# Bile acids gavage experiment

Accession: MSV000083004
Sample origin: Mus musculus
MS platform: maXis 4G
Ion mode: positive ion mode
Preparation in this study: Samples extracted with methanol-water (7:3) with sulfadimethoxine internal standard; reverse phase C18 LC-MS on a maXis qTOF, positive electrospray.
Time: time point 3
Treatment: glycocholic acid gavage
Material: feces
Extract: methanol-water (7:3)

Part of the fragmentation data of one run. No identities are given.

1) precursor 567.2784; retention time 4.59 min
strong (>30%): 261.1221 565.3923
medium (5-30%): 120.0856 131.0524 173.1375 175.1224 177.0579 188.0678 192.0651 229.1551 234.1483 244.1328 259.1053 262.1276 271.0933 309.1951 311.1725 315.1271 491.1866 527.3008 549.3282 564.3513

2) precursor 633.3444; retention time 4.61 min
strong (>30%): 264.1216 377.2025
medium (5-30%): 116.0733 177.0544 230.1541 263.1397 265.1260 266.1322 329.1467 355.2603 378.2147 379.2139 405.1975 406.2037 518.2864
weak (<5%): 229.1536 242.1452 243.1039 291.1342 313.1712 330.1543 384.1404

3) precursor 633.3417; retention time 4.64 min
strong (>30%): 264.1206 377.2009
medium (5-30%): 159.0901 175.0417 177.0539 180.0970 191.0749 202.0848 209.0417 229.1558 245.0798 265.1261 295.0951 325.1489 329.1497 331.1626 334.1909 351.0872 367.1224 378.2074 405.2043 631.3419

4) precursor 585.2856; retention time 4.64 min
strong (>30%): 120.0841 182.0822 295.1659 323.1602
medium (5-30%): 116.0767 154.0902 157.1342 211.1400 223.1616 233.1535 256.0570 257.1152 263.1344 267.1681 277.1500 296.1693 298.1042 315.1341 324.1591 439.1851 493.2419 583.3739

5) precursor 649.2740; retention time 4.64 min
strong (>30%): 367.1152 554.2466
medium (5-30%): 120.0860 167.0760 177.0592 180.0989 201.0551 207.0642 229.1536 231.0646 256.0492 284.1370 306.0929 320.0616 335.0877 341.1108 368.1336 555.2448 556.2425 572.2510 647.2495 647.3530

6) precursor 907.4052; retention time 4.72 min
strong (>30%): 907.4141
medium (5-30%): 177.0785 187.1082 191.0773 199.1768 204.1129 210.0893 244.1440 289.1607 291.1343 315.1222 330.1407 470.1827 483.2103 538.2801 546.2895 562.3217 597.2994 905.3758 905.4660
weak (<5%): 147.1150 186.1225

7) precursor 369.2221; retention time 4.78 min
strong (>30%): 105.0735 120.0874 146.0615 180.1022 181.1031 216.1974 308.1047 369.2209
medium (5-30%): 95.0525 118.0722 136.0743 157.0222 161.1316 179.0728 183.1169 190.0520 193.0746 197.1394 202.2156 230.9763 269.0510 355.9575

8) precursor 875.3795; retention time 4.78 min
strong (>30%): 875.3807
medium (5-30%): 130.0631 177.0592 181.0574 210.0919 229.1555 293.1440 369.2319 385.1878 483.1503 515.2718
weak (<5%): 104.1139 191.0720 227.1767 403.1898 466.2081 482.3100 520.1254 520.3061 521.1314 565.1869 567.2484

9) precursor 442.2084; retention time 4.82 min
strong (>30%): 137.0639 177.0576
medium (5-30%): 138.0637 145.0319 148.0063 201.1265 231.1154 233.0904 239.1409 250.1387 264.1469 267.1692 309.0726 351.0836 351.2317 352.0851 353.2384 371.2604 405.0438 439.1823 440.1816 440.2318

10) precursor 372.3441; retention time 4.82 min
strong (>30%): 228.0477 372.3480
medium (5-30%): 105.0744 117.0732 131.0921 133.1042 145.1029 147.1190 184.2018 185.1366 197.1381 198.1783 202.2184 203.2177 216.1944 353.2017 356.2562
weak (<5%): 129.0723 161.1029 187.1335 227.1356 243.1996

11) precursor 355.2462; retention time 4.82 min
strong (>30%): 200.1978 202.2186 355.2470
medium (5-30%): 95.0896 107.0902 119.0854 147.1217 161.1126 167.0919 175.1136 177.1255 184.2069 198.1881 201.1974 213.1660 223.1126 232.0285 243.1030 244.1698 259.1694 298.1051 299.1101

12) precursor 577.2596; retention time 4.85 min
strong (>30%): 480.2107 577.2623
medium (5-30%): 116.0762 121.1044 142.9418 147.1138 148.0071 177.0565 180.1057 206.1183 214.1386 223.1477 285.1092 287.1419 289.1057 333.1435 418.1656 434.2099 436.1816 462.2002 533.2349 559.2487

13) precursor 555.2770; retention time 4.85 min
strong (>30%): 120.0842 162.0574 231.1113 247.1416 275.1431
medium (5-30%): 116.0760 137.0613 152.0747 156.0799 175.1508 177.0553 178.0598 180.0696 184.0743 215.1403 232.1151 260.1459 269.1889 276.1469 355.2547 455.3099 555.2725

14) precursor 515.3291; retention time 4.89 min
strong (>30%): 515.3332
medium (5-30%): 95.0903 112.1168 116.0718 120.0833 127.0531 133.1061 162.0587 177.0546 179.1094 201.0936 203.1059 211.1357 241.1908 343.1578 351.1845 413.2636 414.2766 462.2696 473.3406 512.3373 513.3138

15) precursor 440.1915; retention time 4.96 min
strong (>30%): 145.0311 177.0576
medium (5-30%): 146.0335 147.1199 149.0615 149.1004 151.0782 178.0603 183.1524 193.1282 258.1954 265.1589 273.1782 308.0652 325.1126 327.1081 351.0821 355.2598 422.1582 431.2606 438.2681 440.1862

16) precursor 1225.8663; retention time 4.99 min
strong (>30%): 373.2724 391.2847 817.5796 818.5812
medium (5-30%): 326.2323 355.2646 356.2669 374.2776 392.2914 407.2776 409.2921 799.5745 819.5840
weak (<5%): 371.2549 410.3033 800.5756

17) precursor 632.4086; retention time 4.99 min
strong (>30%): 355.2600 373.2719
medium (5-30%): 116.0764 147.0473 159.1204 177.0580 193.1238 221.1118 223.1304 247.1723 311.2151 326.2361 337.2495 353.2447 356.2681 369.2343 374.2708 431.2766 432.2802 447.2324 465.2481
weak (<5%): 308.2174

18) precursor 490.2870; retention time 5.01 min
strong (>30%): 116.0757 234.1492
medium (5-30%): 86.1028 126.0930 136.0827 158.0754 159.1177 185.1362 195.1198 229.1557 235.1526 261.1414 262.1472 338.2619 351.1798 365.1940 369.1876 429.2256 431.2948 447.2470 465.2593 466.2490

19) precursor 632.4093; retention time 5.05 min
strong (>30%): 355.2632 373.2728
medium (5-30%): 116.0693 136.0779 180.1032 221.1512 223.1259 337.2512 356.2639 374.2763 391.2863 431.2692 447.2432 448.2397 465.2532 471.2627 536.2239
weak (<5%): 161.1349 225.1081 228.1391 289.2082 425.2376

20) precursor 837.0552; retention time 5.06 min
strong (>30%): 429.2591 431.2744
medium (5-30%): 355.2624 373.2728 374.2764 430.2645 432.2766 447.2715
weak (<5%): 391.2866 426.3199 433.2789 448.2765

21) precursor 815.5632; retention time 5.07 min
strong (>30%): 353.2459 355.2621 371.2570 373.2724 389.2671
medium (5-30%): 245.1550 253.1573 271.1696 317.2241 335.2365 336.2419 337.2520 354.2474 356.2663 357.2694 372.2614 374.2773 390.2723 391.2807
weak (<5%): 311.2012 318.2299 407.2767

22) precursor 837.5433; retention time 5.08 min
strong (>30%): 429.2606 430.2642 431.2730
medium (5-30%): 432.2796 447.2667 448.2761
weak (<5%): 353.2457 355.2599 373.2748 389.2749 429.1888

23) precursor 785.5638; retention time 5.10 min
strong (>30%): 361.2833 379.2944
medium (5-30%): 362.2863 380.2976
weak (<5%): 177.0552 344.2550

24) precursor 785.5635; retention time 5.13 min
strong (>30%): 361.2851 379.2937
medium (5-30%): 290.2188 344.2567 355.2549 362.2885 373.2719 377.2291 379.2083 380.2130 380.2492 380.2938
weak (<5%): 105.0754 116.0747 136.0819 177.0602 187.1559 277.2090 297.2410 376.1886 378.2151 636.4265

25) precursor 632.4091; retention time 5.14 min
strong (>30%): 355.2633 632.4099
medium (5-30%): 356.2643 373.2701 374.2735 391.2856 431.2734
weak (<5%): 177.0507 223.0887 223.1262 247.1725 293.2045 337.2497 338.2560 353.2413 375.2698 419.2598 432.2735 437.2716 447.2368 614.3910 614.9042

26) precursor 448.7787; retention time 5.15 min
strong (>30%): 355.2607 447.2399
medium (5-30%): 135.1203 159.1182 195.1384 337.2505 356.2633 373.2725 410.2570 411.2187 429.2273 430.2321
weak (<5%): 121.1028 133.1033 147.1195 149.1351 161.1334 193.1218 207.1427 319.2381 437.2677 446.2750

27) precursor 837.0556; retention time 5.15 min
strong (>30%): 431.2740
medium (5-30%): 432.2777 632.4109 632.9121 633.4142
weak (<5%): 373.2722 391.2811 426.3207

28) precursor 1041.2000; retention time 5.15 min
strong (>30%): 632.4092 632.9144 836.5582 837.0582 837.5612
medium (5-30%): 373.2720 391.2779 431.2718 633.4167 633.9113 634.4105 838.0564 861.5469
weak (<5%): 392.2848 817.5721 818.5912 839.0622 862.5415

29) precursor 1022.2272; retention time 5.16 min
strong (>30%): 373.2713 391.2818 817.5799 818.5844
medium (5-30%): 355.2602 374.2750 392.2851 819.5887
weak (<5%): 393.2878

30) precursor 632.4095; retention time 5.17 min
strong (>30%): 355.2593 373.2733 632.4091
medium (5-30%): 159.1196 337.2501 356.2610 374.2782 391.2838 392.2809 431.2726 465.2360 605.8982
weak (<5%): 225.1124 345.2754 353.2559 357.2691 411.2199 419.7620 447.2416 483.2621 605.3911 614.3990

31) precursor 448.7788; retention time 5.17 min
strong (>30%): 355.2621 447.2397
medium (5-30%): 133.1042 145.1064 147.1189 159.1191 161.1353 195.1403 205.1196 235.1667 337.2508 356.2658 373.2694 411.2172 429.2294 430.2346 446.2722
weak (<5%): 107.0901 185.1336 213.1649 357.2655 392.2418

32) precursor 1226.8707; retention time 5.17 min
strong (>30%): 373.2736 391.2820 817.5780 818.5891
medium (5-30%): 355.2615 374.2704 392.2845 393.2868 799.5824 815.5760 819.5928
weak (<5%): 409.2953 615.2953 800.5598 816.5591 820.5903 839.5624

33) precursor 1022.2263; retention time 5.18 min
strong (>30%): 373.2749 391.2841 817.5742
medium (5-30%): 355.2618 374.2759 392.2850 520.2632 536.2792 611.2996 613.2802 614.3089 616.2084 617.2134 618.2349 618.3188 818.5823
weak (<5%): 345.2847 356.2531 373.2328 393.2790 533.3227 819.5878

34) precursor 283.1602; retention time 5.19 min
strong (>30%): 98.9783 105.0746 107.0893 133.0997 135.1188 145.1039 159.1151 185.1358 190.0952 196.0968 199.1498 201.0446 206.1130 207.0521 209.1162 215.1199 217.0766 224.1260 233.1284 251.0965 253.0925 269.1068

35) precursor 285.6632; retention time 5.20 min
strong (>30%): 95.0897 105.0728 133.1046 159.1180 197.1105 206.1151 215.1181 224.1249 269.1042 271.1223
medium (5-30%): 85.0698 107.0905 109.1051 135.1218 181.0877 185.1321 187.1080 201.1679 209.1287 233.1323 241.1934 255.0922

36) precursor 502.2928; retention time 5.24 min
strong (>30%): 502.2954
medium (5-30%): 105.0756 107.0519 126.0261 147.1168 151.1169 185.1351 201.1321 201.1625 225.1194 228.0414 245.1538 267.1766 281.0992 356.2609 383.2196 435.1583 447.2316 460.2085 499.2882 500.2713 500.3393

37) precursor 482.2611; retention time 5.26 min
strong (>30%): 158.0978 176.1079 188.1422
medium (5-30%): 86.1017 105.0757 120.0858 132.0833 143.0796 160.0766 169.1319 177.1120 227.1415 245.1650 289.1877 335.2363
weak (<5%): 119.0493 124.1164 133.0853 199.1476 210.1364 317.2322 336.2362

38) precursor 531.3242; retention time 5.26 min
strong (>30%): 465.2464 529.3185 531.3234
medium (5-30%): 143.0328 163.0781 174.1221 177.1275 197.1169 205.1237 227.1728 273.1877 293.2168 311.1010 429.2251 430.2246 447.2450 463.2367 466.2501 483.2650 528.2827 528.3415 529.2675

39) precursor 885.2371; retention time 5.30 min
strong (>30%): 885.2432
medium (5-30%): 177.0564 343.0774 579.1506
weak (<5%): 171.1128 178.0561 179.0644 180.1015 187.1081 229.1556 329.0818 344.0781 374.2762 413.2649 429.2658 523.2118 536.2322 542.2758 581.1551 597.1513 643.3671 739.2530

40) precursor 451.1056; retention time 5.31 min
strong (>30%): 177.0553
medium (5-30%): 112.1168 125.1010 139.0558 145.0310 157.1376 159.1179 177.0103 178.0606 205.0347 213.1602 235.0244 237.0232 243.0135 261.0305 279.1979 293.2099 355.2612 419.0544 434.3261 447.2383 449.2549

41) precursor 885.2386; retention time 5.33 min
strong (>30%): 177.0549 885.2454
medium (5-30%): 147.0455 269.1471 343.0683 355.2673 373.2777 374.2804 379.1608 476.1962 504.3145 579.1468 666.3679
weak (<5%): 137.1333 215.1365 275.1936 278.1197 344.0826 357.2749 385.0912 431.2859 480.2823

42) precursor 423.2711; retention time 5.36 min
strong (>30%): 355.2606
medium (5-30%): 119.0912 130.0682 133.1036 135.1211 145.1039 147.1197 159.1224 171.1186 173.1341 185.1327 193.1217 199.1488 213.1656 227.1420 227.1815 245.1521 247.1727 254.2010 353.2446 371.2543 373.2709

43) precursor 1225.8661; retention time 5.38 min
strong (>30%): 373.2724 817.5803 818.5852
medium (5-30%): 355.2608 356.2672 374.2739 391.2805 799.5703 800.5724 819.5892
weak (<5%): 392.2862 781.5593

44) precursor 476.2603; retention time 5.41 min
strong (>30%): 355.2597 447.2388 465.2501
medium (5-30%): 149.1004 188.1535 208.9693 213.1596 218.0127 235.1783 290.1768 353.1953 356.2673 357.2684 360.8279 373.2730 399.1981 412.2852 428.7654 432.2788 448.2442 466.2541 474.3238

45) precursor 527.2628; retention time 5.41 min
strong (>30%): 431.2731
medium (5-30%): 86.1018 95.0914 97.1062 105.0764 116.0741 126.1291 135.1234 177.0568 192.1143 196.0921 227.1884 246.0614 259.1271 273.1949 335.2157 429.2227 432.2739 433.2806 449.2883
weak (<5%): 165.1312 335.1781

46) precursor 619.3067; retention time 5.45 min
strong (>30%): 148.0037 395.2498 520.2742 540.0035 619.3088
medium (5-30%): 313.1515 329.0678 355.2601 409.1736 413.9685 415.9787 476.2493 484.2590 485.2516 502.2602 503.2569 504.2470 521.2639 522.2621 536.2557 558.0059 617.3484

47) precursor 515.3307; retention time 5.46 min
strong (>30%): 515.3313
medium (5-30%): 166.0866 184.0748 195.0979 228.0444 393.1254 413.2441 431.2438 449.2584 467.2674 513.3180 513.3518
weak (<5%): 125.0006 146.0595 151.1161 201.1340 213.1639 214.0322 219.0826 245.1092 323.1720 477.2733

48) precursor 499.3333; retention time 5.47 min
strong (>30%): 499.3347
medium (5-30%): 107.0906 126.0217 147.1186 163.1125 175.1116 184.0708 199.1451 208.0685 209.1255 210.0921 213.1715 215.1833 227.1465 295.1884 313.2085 335.1819 337.2456 438.2888 453.2487 465.2602 497.3174

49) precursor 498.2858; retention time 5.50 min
strong (>30%): 209.1161 413.2646
medium (5-30%): 95.0890 126.0242 147.1198 161.1344 207.0946 223.1317 225.1024 227.1429 247.0878 269.1885 279.2078 291.2307 322.2155 335.2067 337.0536 337.2523 348.0815 414.2692 462.2649 480.2863

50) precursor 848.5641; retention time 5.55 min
strong (>30%): 357.2757 367.2433 504.3100
medium (5-30%): 333.1684 358.2821 368.2498 369.1200 369.2615 374.1333 380.3133 403.1763 418.1502 453.2146 487.2651 499.3489 501.3230 502.2555 502.3121 505.3134 506.3098 551.7200 808.0018

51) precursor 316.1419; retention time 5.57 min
strong (>30%): 180.1033 240.0551
medium (5-30%): 124.0783 138.0922 181.1027 204.0348 214.0733 222.0459 242.0750 258.0659
weak (<5%): 121.0938 135.1181 224.0552 241.0590 283.0574

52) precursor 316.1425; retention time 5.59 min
strong (>30%): 180.1016 240.0542
medium (5-30%): 124.0783 138.0945 181.1078 206.0482 222.0447 224.0577 242.0676 258.0656
weak (<5%): 134.0980 196.0598 204.0358 214.0736

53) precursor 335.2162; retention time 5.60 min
strong (>30%): 180.1030 242.0697
medium (5-30%): 120.0826 121.0921 124.0797 138.0951 181.1070 196.0646 204.0344 206.0527 214.0749 222.0434 224.0576 240.0529 258.0677
weak (<5%): 162.0942 170.0541 178.0532 198.0812 243.0753 329.1121

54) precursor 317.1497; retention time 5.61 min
strong (>30%): 180.1033
medium (5-30%): 138.0930 181.1071 224.0597 240.0546 242.0700 258.0624
weak (<5%): 204.0319 214.0784 241.0570

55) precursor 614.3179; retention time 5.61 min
strong (>30%): 180.1031 303.1690 313.1508 315.1669 325.1515
medium (5-30%): 202.0844 305.1850 314.1547 326.1546 327.1657 462.2654 508.2125 520.2666
weak (<5%): 181.1060 208.0630 304.1724 316.1710 365.1380 480.2765

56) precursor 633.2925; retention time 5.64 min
strong (>30%): 180.1018 303.1718 329.1184 347.1257 365.1375 366.1445 367.1506 508.2113 536.2293 631.2771
medium (5-30%): 181.1098 348.1220 349.1454 369.1292 377.1423 387.1277 452.1847 454.1945 506.1975 509.1983 510.2328 633.2998

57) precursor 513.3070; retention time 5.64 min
strong (>30%): 180.1030
medium (5-30%): 120.0837 121.0915 133.1023 138.0923 181.1028 184.0702 240.0560 258.0617 303.1660 329.1145 331.1376 347.1295 349.1333 365.1378 367.1553 511.2759 511.3085
weak (<5%): 143.0899 149.1368 255.0792 316.1720

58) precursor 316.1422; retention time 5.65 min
strong (>30%): 180.1032
medium (5-30%): 124.0799 138.0940 181.1062 204.0335 222.0452 224.0601 240.0555 242.0701 258.0661
weak (<5%): 121.0927 214.0749

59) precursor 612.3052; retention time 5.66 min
strong (>30%): 180.1021 303.1696 313.1517 325.1515
medium (5-30%): 181.1061 202.0858 208.0627 304.1737 314.1548 326.1564 462.2656 468.2412 490.2302
weak (<5%): 305.1810 365.1362 480.2848 491.2345 516.3077

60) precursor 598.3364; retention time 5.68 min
strong (>30%): 180.1031
medium (5-30%): 162.0568 181.1070 190.0519 208.0619 303.1687
weak (<5%): 304.1707 462.2642
